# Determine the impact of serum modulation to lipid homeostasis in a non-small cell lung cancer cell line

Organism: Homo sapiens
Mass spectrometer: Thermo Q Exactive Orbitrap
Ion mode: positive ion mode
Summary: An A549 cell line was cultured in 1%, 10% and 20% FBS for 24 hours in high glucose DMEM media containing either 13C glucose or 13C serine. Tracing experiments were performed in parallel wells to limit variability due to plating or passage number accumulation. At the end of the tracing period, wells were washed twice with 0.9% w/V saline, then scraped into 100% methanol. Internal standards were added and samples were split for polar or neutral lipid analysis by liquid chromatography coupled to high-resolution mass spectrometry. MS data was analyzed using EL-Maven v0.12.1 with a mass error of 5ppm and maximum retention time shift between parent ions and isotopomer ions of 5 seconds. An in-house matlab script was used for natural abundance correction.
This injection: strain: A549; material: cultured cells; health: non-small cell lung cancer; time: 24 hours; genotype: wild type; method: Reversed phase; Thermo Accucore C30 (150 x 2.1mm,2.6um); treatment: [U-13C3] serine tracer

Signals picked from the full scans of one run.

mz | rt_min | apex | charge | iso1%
543.546 | 17.53 | 8.2e6 | 1 | 32
525.536 | 17.53 | 5.3e6 | 1 | 35
542.540 | 17.53 | 6.3e5 | - | -
738.643 | 17.54 | 6.3e6 | - | -
791.575 | 17.54 | 6.3e5 | - | -
770.507 | 17.56 | 3.0e6 | 1 | 45
732.553 | 17.57 | 6.4e8 | 1 | 45
754.534 | 17.57 | 3.0e7 | 1 | 44
739.647 | 17.57 | 2.5e6 | 1 | 22
743.542 | 17.57 | 1.6e6 | 2 | 108
790.571 | 17.57 | 1.2e6 | - | -
764.519 | 17.58 | 2.6e6 | 1 | 56
755.035 | 17.58 | 1.0e6 | 1 | 20
822.521 | 17.59 | 9.4e5 | - | -
757.053 | 17.60 | 8.9e5 | 1 | 22
1072.305 | 17.62 | 3.4e6 | 1 | 94
729.590 | 17.62 | 2.7e6 | 1 | 41
759.570 | 17.63 | 1.3e8 | - | -
780.550 | 17.63 | 1.2e7 | 1 | 44
700.571 | 17.63 | 1.5e6 | 1 | 43
762.578 | 17.63 | 8.5e5 | - | -
804.549 | 17.64 | 4.6e6 | 1 | 49
790.535 | 17.64 | 2.2e6 | 1 | 57
678.542 | 17.65 | 1.1e6 | 1 | 40
782.567 | 17.66 | 1.2e8 | 1 | 48
791.305 | 17.66 | 3.4e6 | 1 | 31
785.576 | 17.66 | 2.8e6 | 1 | 15
796.522 | 17.66 | 1.3e6 | - | -
796.260 | 17.66 | 9.9e5 | 1 | 33
774.279 | 17.67 | 1.8e6 | 1 | 32
722.512 | 17.69 | 1.7e7 | 1 | 46
808.583 | 17.70 | 7.0e7 | 1 | 51
830.565 | 17.70 | 2.6e6 | 1 | 50
744.492 | 17.70 | 1.2e6 | 1 | 50
766.572 | 17.71 | 4.7e6 | 1 | 47
690.505 | 17.73 | 3.4e6 | 1 | 49
880.589 | 17.74 | 6.6e5 | 1 | 43
748.526 | 17.75 | 2.8e6 | 1 | 51
761.576 | 17.76 | 5.4e6 | - | -
792.588 | 17.76 | 2.2e6 | 1 | 54
